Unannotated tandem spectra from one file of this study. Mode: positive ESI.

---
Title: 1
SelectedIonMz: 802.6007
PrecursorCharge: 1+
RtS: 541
m_z: [59.0608,117.8502,157.0392,184.0737,200.8616,210.9272,235.9604,242.2053,250.0360,603.5367]
I: [91,11,11,24,10,10,11,11,10,100]

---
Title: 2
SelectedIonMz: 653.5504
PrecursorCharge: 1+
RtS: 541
m_z: [67.0545,91.0541,126.9812,179.1312,221.0413,244.0924,305.2532,383.9998,512.3945,520.9465,612.3987,653.5527]
I: [26,31,28,30,32,30,29,29,36,32,35,100]

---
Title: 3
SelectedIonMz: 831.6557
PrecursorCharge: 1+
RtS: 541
m_z: [62.9943,88.1122,118.9949,301.2221,309.3716,603.5378]
I: [8,37,8,9,9,100]

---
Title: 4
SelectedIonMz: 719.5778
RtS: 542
m_z: [57.0700,71.0856,81.0699,83.0858,86.0965,95.0855,97.1011,109.1011,184.0734,185.0770,239.2370,265.2529,266.2559,577.5182,578.5226,579.5242,719.5798]
I: [1,2,2,2,2,2,1,1,100,13,2,1,1,4,54,2,3]

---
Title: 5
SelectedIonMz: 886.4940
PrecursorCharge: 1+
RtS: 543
m_z: [63.0479,132.9592,239.8560,356.6837,773.0617,788.5165]
I: [3,4,4,4,4,100]

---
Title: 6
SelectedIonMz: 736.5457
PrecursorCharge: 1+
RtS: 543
m_z: [60.0373,68.9236,70.0447,74.0966,89.9904,184.0731,196.1249,229.8746,239.8503,262.2529,527.1444,681.6183]
I: [3,4,3,100,4,21,4,4,5,24,4,4]

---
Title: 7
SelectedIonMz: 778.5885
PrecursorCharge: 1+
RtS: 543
m_z: [74.0966,116.1433,184.0731,185.0765,186.0776,263.1645]
I: [2,100,28,6,3,1]

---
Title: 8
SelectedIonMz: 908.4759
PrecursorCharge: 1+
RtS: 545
m_z: [73.8748,76.0689,90.9879,292.8532,788.5184,862.3751]
I: [4,4,4,4,100,4]

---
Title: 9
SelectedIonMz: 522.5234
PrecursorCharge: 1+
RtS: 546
m_z: [184.0733,191.9458,506.4685,507.9106,522.5217]
I: [100,5,6,6,59]

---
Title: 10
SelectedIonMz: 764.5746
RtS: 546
m_z: [60.0811,102.1278,184.0730,185.0772]
I: [3,100,2,1]

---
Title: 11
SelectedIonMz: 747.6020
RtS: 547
m_z: [86.0966,184.0733,185.0769,186.0778,187.0810,507.3594,604.5367,606.5438,747.5978]
I: [2,100,27,19,3,1,2,11,4]

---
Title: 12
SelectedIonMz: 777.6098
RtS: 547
m_z: [67.0548,86.0967,93.0699,116.1432,119.0858,121.1011,184.0733,185.0767,186.0777,210.1902,310.1367,354.3386,385.2734,386.2787,392.2923,393.2946,644.3413,705.9943]
I: [2,2,2,13,2,3,100,14,14,2,2,2,16,23,7,6,2,2]

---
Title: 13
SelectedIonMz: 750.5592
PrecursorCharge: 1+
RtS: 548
m_z: [88.0904,88.1121,184.0732,185.0772]
I: [1,100,3,1]

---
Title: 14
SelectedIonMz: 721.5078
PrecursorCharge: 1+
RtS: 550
m_z: [59.0607,86.0965,184.0734,185.0769]
I: [7,2,100,12]

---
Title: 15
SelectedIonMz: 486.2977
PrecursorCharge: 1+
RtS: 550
m_z: [60.9972,120.0273,305.8055,341.6642,380.3515]
I: [82,91,100,90,90]

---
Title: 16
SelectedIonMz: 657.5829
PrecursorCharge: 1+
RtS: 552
m_z: [57.0701,69.0147,98.9952,121.1022,369.3371,657.5805]
I: [30,22,23,26,93,100]

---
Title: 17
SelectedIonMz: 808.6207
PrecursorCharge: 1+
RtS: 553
m_z: [68.9437,86.0967,106.8474,125.1372,146.9823,179.9823,184.0733,276.1286,336.7863,548.1592,564.7015,625.5166,749.5054]
I: [3,5,3,4,5,5,100,4,4,4,5,6,6]

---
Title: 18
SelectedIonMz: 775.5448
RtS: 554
m_z: [86.0964,184.0734,185.0770,732.5010]
I: [2,100,11,1]

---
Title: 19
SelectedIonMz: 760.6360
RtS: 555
m_z: [86.0965,184.0734,185.0770]
I: [2,100,3]

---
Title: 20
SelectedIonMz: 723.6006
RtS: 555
m_z: [50.8945,59.0606,93.1067,96.9482,121.8914,184.0733,185.0769,186.0776,198.1814,458.7378,592.4608,607.3986,723.5900]
I: [3,17,4,3,3,100,47,37,3,4,4,4,4]

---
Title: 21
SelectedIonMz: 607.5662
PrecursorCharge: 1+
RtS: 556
m_z: [57.0699,96.9102,111.1167,248.2330,312.3037,495.2636,538.3748,542.4939,607.5606]
I: [21,16,18,22,22,40,20,22,100]

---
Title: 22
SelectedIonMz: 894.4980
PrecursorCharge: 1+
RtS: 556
m_z: [107.1265,206.8585,225.0593,542.0038,634.5847,709.6144,796.5230]
I: [6,7,6,8,7,8,100]

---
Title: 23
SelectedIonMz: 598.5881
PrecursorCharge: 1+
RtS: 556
m_z: [59.0607,85.9976,206.2200,256.9322,539.1808]
I: [100,3,4,4,4]

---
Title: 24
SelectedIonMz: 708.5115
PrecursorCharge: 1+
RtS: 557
m_z: [83.9439,134.1524,137.1167,181.8816,195.2011,495.2639,519.8296,551.3273,607.3867,663.4473]
I: [15,16,17,19,18,33,22,96,100,79]

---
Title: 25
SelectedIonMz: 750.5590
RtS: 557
m_z: [88.1121,184.0734,185.0773,186.0784,187.0817]
I: [100,19,8,9,1]

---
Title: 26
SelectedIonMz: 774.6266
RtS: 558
m_z: [86.0965,120.9659,164.0083,184.0733,185.0769,186.0778,633.5231,731.4984]
I: [2,2,3,100,5,1,2,5]

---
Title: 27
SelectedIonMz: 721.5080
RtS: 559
m_z: [59.0608,86.0965,184.0734,185.0768]
I: [21,1,100,11]

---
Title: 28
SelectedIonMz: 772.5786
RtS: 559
m_z: [86.0964,184.0734,185.0771]
I: [2,100,1]

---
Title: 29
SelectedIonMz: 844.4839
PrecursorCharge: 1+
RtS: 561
m_z: [66.0789,77.9089,88.1122,179.9617,212.1103,308.2335,409.6719,644.2570,659.5876,746.5059,776.1470]
I: [3,3,5,4,4,4,5,4,4,100,5]

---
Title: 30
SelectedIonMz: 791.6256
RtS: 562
m_z: [103.0391,164.0089,184.0734,185.0770,186.0772,197.8179,356.7485,405.1703,491.8490,549.1713,651.5324,791.6225]
I: [2,5,100,33,18,2,2,2,2,2,4,4]

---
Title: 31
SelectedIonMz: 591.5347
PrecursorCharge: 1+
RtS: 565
m_z: [62.9539,128.0047,140.1447,213.1157,279.9223,292.6828,452.6834,460.8148,538.5102,548.1738,562.6832,591.5340]
I: [14,15,14,19,18,16,15,18,17,16,20,100]

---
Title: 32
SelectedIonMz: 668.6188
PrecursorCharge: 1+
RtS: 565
m_z: [65.0783,79.9108,107.9395,283.2626,311.2929,395.1479,606.0778,668.6130]
I: [11,11,11,100,95,14,17,52]

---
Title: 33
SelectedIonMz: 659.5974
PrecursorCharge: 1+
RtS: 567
m_z: [57.0703,71.0855,81.0696,83.0856,85.1012,95.0853,106.0653,111.0102,165.0098,171.7959,225.1028,593.1488,612.5275,659.5967]
I: [10,12,9,10,10,17,17,9,8,10,13,11,10,100]

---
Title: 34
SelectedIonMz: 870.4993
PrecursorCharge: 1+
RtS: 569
m_z: [85.0283,138.0869,141.9948,184.0730,294.1654,300.0329,349.0044,414.3419,444.8528,483.9125,702.2881,772.5224]
I: [4,5,5,19,4,5,4,5,5,5,5,100]

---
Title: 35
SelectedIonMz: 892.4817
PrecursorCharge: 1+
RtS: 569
m_z: [72.0885,125.9114,184.0731,326.8331,772.5238]
I: [6,7,14,8,100]

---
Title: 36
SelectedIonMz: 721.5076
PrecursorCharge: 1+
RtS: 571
m_z: [59.0607,123.0223,184.0732,284.1084,387.1451,685.8054]
I: [100,5,70,5,5,5]

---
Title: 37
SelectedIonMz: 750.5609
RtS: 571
m_z: [67.0543,83.0853,88.1121,95.0854,105.0709,120.9659,145.9982,158.8789,164.0084,184.0735,305.2854,441.2354,587.5413,609.5193,707.4986]
I: [1,1,100,2,1,10,2,1,24,2,1,4,4,9,19]

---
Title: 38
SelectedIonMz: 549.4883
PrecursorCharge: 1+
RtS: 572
m_z: [57.0704,60.0529,69.0701,71.0857,83.0857,84.0800,95.0857,109.1011,127.8638,265.2519,389.4314,399.4148,467.4914,549.4871]
I: [9,9,11,12,11,9,19,10,8,9,10,12,12,100]

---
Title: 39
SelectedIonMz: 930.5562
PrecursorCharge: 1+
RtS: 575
m_z: [66.9382,146.9816,256.1320,605.5422,627.5286,634.3681,751.5242,797.1590,810.5928]
I: [15,59,15,20,78,17,93,16,100]

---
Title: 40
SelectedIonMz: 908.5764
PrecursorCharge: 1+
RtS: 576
m_z: [146.9820,577.5798,627.5308,751.5167,787.1330,810.5989]
I: [48,11,57,25,12,100]

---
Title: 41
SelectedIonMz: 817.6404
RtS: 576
m_z: [86.0964,184.0733,185.0768,186.0776,187.0808,633.5812,817.6402]
I: [2,100,30,22,2,13,4]

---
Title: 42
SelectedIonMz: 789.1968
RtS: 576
m_z: [86.0964,184.0733,185.0767]
I: [2,100,5]

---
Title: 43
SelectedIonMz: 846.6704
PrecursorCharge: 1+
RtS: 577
m_z: [101.0571,103.8711,161.1846,184.0733,407.9974,659.5903,660.6013,661.6020,699.0979,705.5783,788.6153]
I: [1,1,1,100,1,1,1,15,1,2,9]

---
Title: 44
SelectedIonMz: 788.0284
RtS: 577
m_z: [86.0964,184.0733]
I: [2,100]

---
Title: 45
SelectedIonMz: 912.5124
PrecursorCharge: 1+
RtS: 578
m_z: [63.9385,222.0310,270.0355,404.8414,814.5359,878.1249]
I: [4,6,5,5,100,6]

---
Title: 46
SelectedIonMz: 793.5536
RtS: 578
m_z: [99.8621,120.9664,140.1822,145.9983,164.0083,184.0737,185.0773,186.0779,187.0820,250.2112,341.3059,393.1007,630.5532,651.5252,652.4341,652.5359,750.5107,793.5484]
I: [2,21,3,4,70,41,17,23,4,3,10,3,18,11,5,100,28,14]

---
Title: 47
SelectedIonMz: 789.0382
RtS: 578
m_z: [86.0965,184.0734,185.0769]
I: [2,100,3]

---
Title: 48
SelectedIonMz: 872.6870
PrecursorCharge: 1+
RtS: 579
m_z: [87.8739,97.9629,151.8480,184.0735,214.0614,230.2348,286.7167,506.9889,613.6947,687.6172,814.6224]
I: [2,2,3,100,2,2,2,2,3,5,11]

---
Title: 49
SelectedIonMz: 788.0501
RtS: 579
m_z: [86.0964,184.0734]
I: [2,100]

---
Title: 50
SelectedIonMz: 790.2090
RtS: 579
m_z: [86.0964,184.0733,185.0768,186.0777]
I: [2,100,16,2]

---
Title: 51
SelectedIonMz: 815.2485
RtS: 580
m_z: [86.0964,184.0733,185.0768]
I: [2,100,5]

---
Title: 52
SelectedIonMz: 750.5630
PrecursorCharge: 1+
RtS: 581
m_z: [75.9405,88.1122,120.9665,164.0086,707.4948]
I: [2,100,2,3,2]

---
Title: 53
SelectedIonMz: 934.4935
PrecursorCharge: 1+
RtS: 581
m_z: [65.9513,146.9823,189.0589,339.0936,364.3401,364.9455,387.1109,472.7142,653.5478,777.5414,814.5333,816.5374,836.6142]
I: [5,8,6,5,7,6,6,6,8,11,100,7,11]

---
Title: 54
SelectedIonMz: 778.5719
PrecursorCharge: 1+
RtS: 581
m_z: [92.0001,116.1434,184.0732,350.2160,387.2901,389.3042,390.2760,414.3962,487.1518,534.7095,617.9856]
I: [8,100,9,8,32,37,9,9,7,7,8]

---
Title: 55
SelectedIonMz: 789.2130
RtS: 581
m_z: [86.0965,184.0734,185.0769]
I: [2,100,5]

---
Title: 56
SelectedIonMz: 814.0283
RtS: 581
m_z: [86.0963,184.0734]
I: [2,100]

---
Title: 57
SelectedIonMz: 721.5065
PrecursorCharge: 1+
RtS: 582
m_z: [51.1118,59.0607,92.8557,146.4767,184.0734]
I: [4,100,4,4,27]

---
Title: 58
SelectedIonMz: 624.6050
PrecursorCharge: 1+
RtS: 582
m_z: [59.0607,433.4528,497.1329,541.7447,541.9941,619.1225]
I: [100,3,3,3,4,3]

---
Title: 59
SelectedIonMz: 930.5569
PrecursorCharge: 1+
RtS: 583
m_z: [146.9810,147.0856,510.8215,555.5714,627.5283,751.5165,810.5931]
I: [28,13,14,18,28,56,100]

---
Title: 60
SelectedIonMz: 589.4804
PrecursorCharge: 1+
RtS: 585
m_z: [124.9458,183.0883,498.9747,589.4766]
I: [12,11,14,100]

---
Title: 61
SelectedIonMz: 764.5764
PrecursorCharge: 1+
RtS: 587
m_z: [102.1277,184.0737,236.2370,264.2683,293.0677,414.9384,481.2239,655.2839]
I: [100,16,28,23,4,4,5,4]

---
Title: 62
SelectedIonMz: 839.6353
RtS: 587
m_z: [86.0962,184.0733,185.0763]
I: [2,100,4]

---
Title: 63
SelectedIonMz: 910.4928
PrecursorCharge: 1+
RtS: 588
m_z: [121.0041,354.3820,390.0921,652.2768,790.5328]
I: [4,4,4,4,100]

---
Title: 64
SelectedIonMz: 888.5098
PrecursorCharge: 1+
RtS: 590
m_z: [74.0942,222.1567,226.2351,269.7209,377.9003,390.8398,790.3987,790.5328]
I: [2,3,3,3,3,3,5,100]

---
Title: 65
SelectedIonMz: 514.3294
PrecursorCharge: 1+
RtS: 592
m_z: [55.0603,62.0609,88.1119,181.8072,220.1084,348.3566]
I: [80,93,82,86,80,100]

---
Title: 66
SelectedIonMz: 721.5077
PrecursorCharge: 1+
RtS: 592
m_z: [59.0608,133.9520,184.0731,329.9501,655.3480]
I: [100,6,27,9,6]

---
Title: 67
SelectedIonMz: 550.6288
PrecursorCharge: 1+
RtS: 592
m_z: [91.3665,530.1066,550.6288]
I: [2,1,100]

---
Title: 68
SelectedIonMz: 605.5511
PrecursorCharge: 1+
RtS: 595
m_z: [57.0702,71.0856,95.0857,97.1012,109.1012,111.1168,138.0549,264.8605,265.2518,605.5545]
I: [13,7,26,16,13,7,8,7,7,100]

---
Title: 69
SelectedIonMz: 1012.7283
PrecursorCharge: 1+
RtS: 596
m_z: [238.0590,415.7508,632.7831,825.7790,944.6321,1012.7254]
I: [5,5,5,5,5,100]

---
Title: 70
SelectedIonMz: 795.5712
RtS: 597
m_z: [120.9662,164.0084,175.9720,184.0726,246.0811,399.7313,632.5652,654.5486,795.5696]
I: [26,90,13,18,17,15,24,100,24]

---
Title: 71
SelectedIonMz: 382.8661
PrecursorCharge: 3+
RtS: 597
m_z: [142.9481,164.9301,244.8960,262.9065,266.8782,284.8888,337.0442,346.8452,364.8557,382.8645,668.2047,706.4452,759.0172,892.6452]
I: [11,70,6,18,43,100,1,3,4,2,1,1,1,1]

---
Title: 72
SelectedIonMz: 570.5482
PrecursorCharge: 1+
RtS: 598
m_z: [51.9243,57.0702,71.0858,81.0698,95.0855,109.1011,135.1165,171.7951,191.8517,225.2213,234.7841,250.0017,272.2953,358.7562,570.5474]
I: [3,9,7,4,10,4,6,4,4,9,4,4,9,4,100]

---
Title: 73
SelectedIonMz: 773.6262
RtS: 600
m_z: [86.0963,184.0734,185.0770,631.5665,632.5694,773.6265]
I: [2,100,6,1,15,2]

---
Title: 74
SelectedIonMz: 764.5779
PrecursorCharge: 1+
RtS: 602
m_z: [73.9651,82.8914,96.1254,102.1278,117.8727,119.1096,241.7762,262.2527,320.9915,394.0422,421.2470,607.7719]
I: [4,4,4,100,4,3,5,18,4,4,4,5]

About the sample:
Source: Homo sapiens
Instrument: Thermo Q Exactive Orbitrap
Sample: method: positive polarity, reversed-phase C18; extract: butanol-methanol (1:1); strain: LNCaP AI; material: LNCaP AI cells; chromatography: Reversed phase; Acquity CSH C18 (100 x 2.1mm, 1.7um)
Study: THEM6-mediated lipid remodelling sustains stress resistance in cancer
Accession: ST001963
